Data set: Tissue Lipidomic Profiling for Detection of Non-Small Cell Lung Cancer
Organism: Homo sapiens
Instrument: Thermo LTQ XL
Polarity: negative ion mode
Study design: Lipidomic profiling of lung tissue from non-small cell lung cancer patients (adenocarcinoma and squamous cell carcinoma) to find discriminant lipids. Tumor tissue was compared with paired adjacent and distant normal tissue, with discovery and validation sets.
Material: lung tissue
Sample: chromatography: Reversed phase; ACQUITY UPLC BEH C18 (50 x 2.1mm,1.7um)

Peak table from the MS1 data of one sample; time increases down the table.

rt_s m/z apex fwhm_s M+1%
828 126.001 9.8e4 12 -
829 145.998 5.5e5 27 -
829 786.623 3.6e5 10 54
829 1081.746 3.0e5 12 76
829 727.547 1.9e5 27 -
829 215.175 1.5e5 12 -
829 166.652 1.3e5 7 -
829 826.674 1.1e5 10 -
829 744.586 9.9e4 34 -
829 863.659 9.3e4 9 -
829 774.566 8.2e4 46 -
829 730.647 6.2e4 10 -
830 784.615 4.3e5 18 -
830 1184.806 2.7e5 12 -
830 119.023 7.4e4 80 -
831 860.625 3.2e5 12 -
831 135.030 1.6e5 20 -
831 972.739 1.5e5 12 -
831 133.013 1.3e5 20 -
831 106.003 8.3e4 12 -
831 103.076 6.5e4 10 -
832 297.046 5.0e5 9 -
832 832.607 3.9e5 17 -
832 224.027 3.9e5 9 -
832 166.039 2.9e5 8 -
832 314.077 2.4e5 8 -
832 315.074 2.1e5 6 -
832 696.611 2.0e5 7 -
832 766.618 1.6e5 8 -
832 139.005 1.4e5 70 -
832 796.624 1.3e5 16 -
832 737.649 1.1e5 12 -
832 201.004 9.8e4 27 -
832 940.700 8.5e4 10 -
832 299.043 8.4e4 7 -
832 1189.764 8.1e4 14 -
834 882.703 2.0e5 6 40
834 150.008 1.6e5 8 -
834 948.706 9.5e4 6 90
836 852.645 4.3e5 7 40
836 915.689 1.0e5 9 -
836 792.611 8.2e4 10 -
836 989.647 7.7e4 10 -
836 1194.807 7.4e4 10 -
836 368.267 4.2e4 10 -
837 924.669 3.7e5 7 71
837 898.651 3.0e5 18 -
837 810.683 2.4e5 7 59
837 950.719 2.0e5 18 -
837 674.483 7.5e4 44 -
837 610.540 7.0e4 7 -
837 371.065 6.5e4 8 -
837 148.014 6.4e4 65 -
837 173.993 5.5e4 20 -
838 763.619 3.6e5 20 -
838 1031.730 2.6e5 28 69
838 183.030 8.0e4 18 -
838 772.551 5.9e4 19 -
839 664.623 1.7e5 15 44
839 981.716 1.7e5 11 78
839 685.610 1.5e5 12 -
839 930.692 9.2e4 17 -
839 660.587 5.2e4 12 -
841 737.608 1.6e5 8 -
841 116.024 7.1e4 156 -
841 722.628 5.5e4 8 -
841 271.227 4.7e4 24 -
841 705.617 4.3e4 12 -
842 1007.730 5.5e5 10 64
842 774.623 2.3e5 11 52
842 951.724 1.4e5 10 -
842 191.018 1.1e5 28 -
842 739.662 1.0e5 7 -
842 738.660 9.9e4 10 -
842 905.730 9.9e4 14 58
842 723.625 9.2e4 11 -
842 215.020 6.5e4 83 -
842 913.662 5.1e4 27 -
844 145.998 4.5e5 12 -
844 780.632 2.9e5 9 54
844 899.653 1.6e5 24 -
844 941.694 1.3e5 12 -
844 895.623 9.9e4 20 -
844 144.019 6.3e4 12 -
844 161.993 4.5e4 139 -
844 112.002 4.3e4 12 -
844 381.279 3.7e4 19 -
844 505.331 3.3e4 9 -
845 133.998 5.1e5 6 -
845 848.674 4.5e5 10 48
845 634.613 2.8e5 7 39
845 702.616 1.3e5 8 41
845 813.685 9.8e4 8 -
845 203.020 9.3e4 61 -
845 860.650 7.8e4 14 -
845 794.598 5.7e4 9 -
845 141.019 5.4e4 10 -
845 299.025 4.4e4 17 -
846 710.630 5.3e5 14 -
846 224.027 4.8e5 7 -
846 1057.746 3.6e5 18 78
846 240.058 3.5e5 8 12
846 314.077 2.6e5 7 -
846 241.056 2.5e5 7 -
846 315.075 1.8e5 9 -
846 701.508 1.6e5 62 -
846 150.008 1.4e5 8 -
846 135.047 7.7e4 20 -
846 1002.751 5.3e4 17 -
846 163.013 4.4e4 8 -
846 187.025 4.0e4 12 -
846 180.972 3.5e4 14 -
848 1083.761 1.9e5 17 74
848 817.645 9.8e4 11 -
848 762.527 7.7e4 23 -
848 119.006 6.5e4 38 -
848 131.033 5.6e4 17 -
848 209.066 4.1e4 12 -
849 758.606 5.0e5 10 40
849 814.630 2.3e5 11 53
849 778.616 9.7e4 11 62
849 700.601 8.0e4 9 -
849 904.720 6.3e4 11 -
849 701.604 6.2e4 7 -
849 115.038 3.3e4 5 -
850 836.652 4.3e5 14 52
850 870.702 3.5e5 10 62
850 886.654 2.1e5 19 48
850 139.005 1.4e5 8 -
850 1165.764 5.3e4 28 -
850 704.655 4.7e4 7 -
852 652.624 3.9e5 7 58
852 786.632 3.4e5 15 39
852 812.648 2.9e5 18 41
852 849.660 1.5e5 11 -
852 942.714 9.1e4 17 69
852 142.039 4.7e4 12 -
855 133.998 4.6e5 14 -
855 788.639 4.5e5 8 41
855 916.700 2.9e5 10 69
855 890.684 2.2e5 9 57
855 188.009 9.6e4 155 -
855 751.620 6.5e4 15 -
855 139.013 4.5e4 56 -
856 145.998 4.0e5 169 11
856 683.636 3.3e5 11 -
856 115.919 2.2e5 37 -
856 737.641 1.5e5 15 -
856 151.013 8.5e4 61 -
856 1119.895 8.4e4 17 92
856 1028.767 6.9e4 15 -
856 1046.772 6.7e4 12 -
856 288.072 6.6e4 50 -
856 368.267 5.5e4 10 -
856 1191.781 5.5e4 20 75
856 231.999 5.5e4 17 -
856 204.004 5.1e4 22 -
856 836.543 4.4e4 27 -
856 175.025 4.1e4 15 -
857 1033.746 5.2e5 12 79
857 955.707 1.8e5 11 43
857 1004.767 1.3e5 24 -
857 827.699 1.1e5 6 -
857 978.751 9.5e4 16 68
857 724.644 9.0e4 13 -
857 726.660 8.8e4 8 -
857 159.030 8.7e4 48 -
857 222.014 7.6e4 44 -
857 371.065 7.5e4 22 -
857 766.654 6.3e4 10 -
857 135.018 6.0e4 48 -
857 913.736 4.7e4 6 -
857 746.666 4.5e4 8 -
857 109.003 4.2e4 42 -
857 169.086 3.6e4 10 -
858 1059.761 4.5e5 16 79
858 960.741 4.1e5 9 75
858 986.757 3.7e5 8 45
858 854.665 3.6e5 8 54
858 776.542 2.9e5 13 35
858 139.005 2.3e5 12 -
858 738.662 2.2e5 11 -
858 173.660 2.2e5 8 -
858 809.614 2.0e5 16 -
858 315.074 1.5e5 9 -
858 137.023 1.5e5 181 -
858 691.635 9.2e4 8 -
858 1048.761 9.0e4 7 -
858 791.554 8.7e4 20 -
858 173.911 8.2e4 8 -
858 165.018 8.1e4 20 -
858 227.020 7.8e4 34 -
858 188.020 7.7e4 28 -
858 177.004 7.2e4 30 -
858 764.597 6.6e4 6 -
858 840.572 6.1e4 21 -
858 158.977 5.6e4 81 -
858 734.647 5.6e4 10 -
858 714.632 5.2e4 8 -
858 942.811 5.1e4 9 -
858 225.030 4.3e4 7 -
858 199.096 2.8e4 11 -
859 126.903 2.4e5 44 -
859 241.055 2.0e5 8 -
859 265.147 1.1e5 12 -
859 798.637 1.1e5 9 -
859 952.735 9.4e4 27 52
859 748.553 7.5e4 6 -
859 112.196 6.7e4 6 -
859 826.509 6.7e4 12 -
859 824.653 5.0e4 13 -
859 146.044 4.9e4 34 -
859 168.004 2.9e4 10 -
862 158.974 4.0e5 54 -
862 176.009 8.1e4 190 -
862 189.007 8.0e4 59 -
862 234.015 4.5e4 27 -
862 182.018 3.9e4 51 -
863 733.646 1.1e5 15 -
863 299.025 3.6e4 11 -
864 884.719 3.0e5 7 -
864 943.814 4.8e4 12 -
864 1135.828 4.6e4 7 -
864 338.197 4.4e4 50 -
864 750.617 3.7e4 10 -
865 666.638 1.2e5 7 -
865 806.593 7.3e4 17 -
866 900.668 2.5e5 18 57
866 875.688 5.7e4 15 -
866 1050.773 5.3e4 9 -
866 671.465 4.5e4 32 -
866 144.019 4.4e4 117 -
866 144.055 3.0e4 18 -
868 713.633 3.3e5 21 -
868 174.955 2.9e5 157 -
868 1085.777 1.7e5 11 58
868 1005.770 9.3e4 23 -
868 1024.760 7.9e4 17 62
868 1121.908 6.9e4 18 82
868 116.919 5.3e4 35 -
868 1023.763 4.7e4 7 -
868 130.039 4.3e4 58 -
868 303.232 3.8e4 62 -
868 206.019 2.8e4 34 -
869 136.014 1.4e5 67 -
869 689.622 7.5e4 10 -
869 954.751 6.7e4 12 -
869 997.744 4.9e4 9 -
869 135.001 3.5e4 32 -
869 169.998 3.3e4 15 -
871 902.719 1.4e5 12 -
871 740.676 7.5e4 10 -
871 1030.782 5.7e4 17 -
871 658.573 3.7e4 9 -
871 126.018 3.5e4 25 -
872 776.637 5.3e5 8 40
872 698.621 3.0e5 10 53
872 725.640 2.1e5 10 52
872 876.706 2.0e5 8 62
872 980.767 1.0e5 12 84
872 1006.781 7.3e4 15 67
872 928.735 4.9e4 12 66
872 864.684 4.7e4 10 -
872 299.043 4.1e4 30 -
872 1193.795 3.3e4 10 -
873 786.636 1.5e5 13 61
873 112.982 5.4e4 17 -
873 843.665 5.2e4 9 -
873 204.956 5.1e4 42 -
873 847.661 5.1e4 8 -
875 1061.773 1.8e5 25 71
875 146.034 4.9e4 60 -
876 961.741 2.9e4 9 -
877 680.655 4.9e5 8 50
877 959.731 1.2e5 10 -
877 1137.845 9.0e4 8 63
877 1079.749 7.9e4 9 -
877 706.671 5.0e4 5 -
879 988.772 2.0e5 14 61
879 918.715 1.0e5 10 66
879 944.731 6.1e4 12 74
879 1053.733 3.3e4 7 -
879 926.666 3.1e4 16 -
879 670.625 2.7e4 8 -
880 1105.765 3.5e4 9 96
880 160.891 3.2e4 23 -
880 123.900 3.0e4 27 -
882 115.919 3.4e5 39 -
882 1026.774 1.7e5 16 57
882 116.927 1.3e5 44 -
882 938.758 8.9e4 11 -
882 159.974 6.0e4 44 -
882 711.664 5.3e4 15 -
882 1052.789 4.9e4 16 -
883 990.783 8.0e4 15 49
883 826.668 6.1e4 8 -
883 107.023 5.2e4 52 -
883 1151.807 3.8e4 11 61
884 790.653 4.7e5 10 55
884 739.656 2.0e5 11 53
884 714.636 1.4e5 11 49
884 964.773 7.5e4 11 60
884 804.573 5.0e4 27 -
884 676.659 4.0e4 5 -
884 915.753 3.9e4 8 -
884 837.648 3.3e4 5 -
884 1088.798 3.1e4 13 -
886 985.795 8.2e4 7 57
887 1011.810 5.6e4 8 71
887 218.010 3.1e4 57 -
889 209.849 5.3e4 22 -
889 256.954 5.1e4 32 -
889 225.012 4.3e4 56 -
889 1025.776 4.1e4 9 -
889 214.845 3.5e4 23 -
890 154.972 1.0e5 8 -
890 295.064 7.4e4 14 -
890 377.085 5.5e4 10 -
890 376.085 5.4e4 14 -
890 172.829 5.4e4 9 -
890 407.168 5.3e4 21 -
890 152.977 4.9e4 8 -
890 226.977 3.6e4 8 -
890 255.928 3.1e4 15 -
890 179.855 2.8e4 8 -
891 299.918 1.3e5 33 -
891 195.024 1.2e5 12 -
891 170.832 1.1e5 8 -
891 197.962 1.0e5 8 -
891 180.972 9.9e4 24 -
891 132.866 7.9e4 58 -
891 778.558 6.3e4 26 -
891 168.835 6.3e4 8 -
891 455.101 3.6e4 7 -
892 134.893 4.1e5 40 -
892 180.858 1.8e5 14 -
892 177.859 1.1e5 19 -
892 178.858 1.1e5 13 -
892 212.848 1.0e5 22 -
892 174.860 9.6e4 24 -
892 210.848 6.7e4 14 -
892 176.858 6.4e4 22 -
892 182.860 6.1e4 15 -
892 725.683 6.0e4 9 -
892 179.859 6.0e4 15 -
892 1032.799 5.4e4 13 60
892 212.910 5.1e4 21 -
892 214.850 4.9e4 11 -
892 208.848 4.5e4 22 -
892 1008.799 4.4e4 12 -
892 180.854 3.3e4 10 -
894 840.684 3.1e5 9 54
894 136.998 1.8e5 42 -
894 136.890 1.3e5 25 -
894 982.783 8.7e4 11 56
894 206.850 6.4e4 11 -
894 135.893 6.1e4 25 -
894 182.855 4.2e4 23 -
894 237.025 4.0e4 21 -
894 866.699 3.1e4 11 -
894 1103.900 2.9e4 12 -
896 987.761 9.3e4 9 -
897 814.668 8.0e4 8 48
897 1016.802 6.1e4 19 60
897 735.478 5.7e4 12 100
897 176.993 5.3e4 63 -
897 736.681 3.0e4 7 -
899 710.470 7.2e4 7 91
899 1130.824 4.3e4 16 130
899 209.009 3.9e4 46 -
901 238.891 7.4e4 41 -
902 967.791 2.9e4 14 -
903 736.987 4.9e4 17 -
903 1131.830 4.1e4 19 62
904 481.331 4.7e4 43 32
904 820.738 4.6e4 8 49
904 141.019 3.3e4 100 -
904 846.754 3.2e4 11 77
907 750.696 3.1e4 5 -
908 966.789 4.5e4 13 -
908 1013.826 3.9e4 10 91
910 736.484 6.1e4 18 -
913 711.476 3.4e4 8 -
913 822.753 2.7e4 7 -
914 724.987 1.9e5 18 -
914 1010.815 3.5e4 10 77
914 231.999 3.4e4 95 -
915 1041.808 9.2e4 15 83
916 204.988 4.1e4 55 -
921 1133.858 4.7e4 10 89
922 226.829 3.0e4 42 -
923 191.019 7.7e4 27 -
923 188.941 5.0e4 41 -
923 737.492 4.7e4 18 87
923 1119.904 4.6e4 11 82
923 848.770 4.2e4 10 51
925 1093.890 4.6e4 15 75
925 1067.874 3.0e4 8 84
927 725.490 9.5e4 10 -
927 1117.864 5.8e4 7 72
